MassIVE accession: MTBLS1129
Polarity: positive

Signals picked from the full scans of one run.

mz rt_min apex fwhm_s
107.049 1.90 4.4e3 3
272.021 1.90 4.4e3 3
93.070 1.91 2.3e4 3
77.038 1.91 2.1e4 3
131.049 1.91 2.1e4 3
247.128 1.91 1.7e4 2
333.991 1.91 1.2e4 3
391.094 1.91 9.5e3 2
251.045 1.91 8.6e3 3
388.086 1.91 8.3e3 2
245.061 1.91 7.3e3 3
467.077 1.91 6.5e3 2
564.151 1.91 5.3e3 2
654.096 1.91 5.0e3 3
105.068 1.91 4.4e3 3
550.116 1.92 1.2e4 2
589.138 1.92 1.4e4 2
439.596 1.92 1.1e4 2
294.537 1.92 6.6e3 2
387.235 1.92 4.3e3 2
573.143 1.93 2.9e4 2
112.050 1.93 2.1e4 2
462.101 1.93 1.7e4 2
287.076 1.93 5.9e3 2
314.045 1.93 4.8e3 2
476.036 1.93 4.8e3 2
629.135 1.93 4.8e3 3
306.053 1.93 2.1e4 3
414.271 1.93 5.3e3 2
207.639 1.93 5.2e3 3
617.203 1.94 2.6e4 1
244.165 1.94 1.1e4 2
357.248 1.94 7.5e3 3
472.278 1.94 4.4e3 2
401.212 1.95 1.2e4 2
480.257 1.96 5.6e3 2
423.236 1.96 4.5e3 2
240.102 1.96 2.9e4 2
412.249 1.96 1.1e4 2
262.083 1.96 9.7e3 2
499.117 1.96 7.1e3 3
151.035 1.96 4.7e3 3
342.165 1.97 2.5e4 2
136.062 1.97 1.6e4 4
574.125 1.97 8.8e3 2
306.543 1.97 5.2e3 2
305.086 1.98 2.2e4 2
328.139 1.98 7.1e3 3
272.936 1.98 4.8e3 2
321.058 1.98 4.5e3 1
282.119 1.98 8.3e3 2
265.080 1.99 1.9e4 2
509.219 1.99 8.3e3 2
368.724 1.99 4.9e3 2
487.236 1.99 4.7e3 3
368.144 2.00 1.0e4 3
364.875 2.01 2.9e4 2
365.542 2.01 5.9e3 2
88.952 2.02 2.9e4 1
198.940 2.02 1.8e4 2
318.878 2.02 1.4e4 3
188.918 2.02 1.1e4 2
231.909 2.02 1.1e4 14
350.833 2.02 9.8e3 3
77.037 2.02 7.6e3 2
100.110 2.02 7.3e3 1
337.201 2.02 6.9e3 3
101.950 2.02 5.7e3 34
343.199 2.02 5.1e3 2
192.939 2.02 4.9e3 2
275.982 2.02 4.5e3 2
202.013 2.02 5.3e3 10
239.966 2.02 5.3e3 8
218.977 2.02 5.2e3 5
314.139 2.03 7.8e3 2
316.052 2.03 4.7e3 19
186.119 2.03 4.7e3 1
427.226 2.04 3.1e4 2
348.104 2.04 1.3e4 2
470.707 2.04 9.1e3 3
326.144 2.04 5.3e3 2
446.199 2.04 4.3e3 2
247.128 2.05 2.3e4 2
187.097 2.05 9.5e3 2
472.241 2.05 8.7e3 2
201.123 2.05 8.0e3 3
273.058 2.05 6.5e3 2
257.975 2.05 6.1e3 5
70.013 2.05 5.3e3 116
203.034 2.05 4.8e3 13
229.118 2.05 4.6e3 1
218.974 2.05 4.5e3 4
137.045 2.06 5.6e3 2
311.124 2.06 1.5e4 2
358.698 2.06 4.9e3 3
176.554 2.07 4.6e3 175
295.130 2.07 3.3e4 2
160.987 2.08 1.3e4 88
395.906 2.08 8.7e3 3
360.200 2.08 6.6e3 2
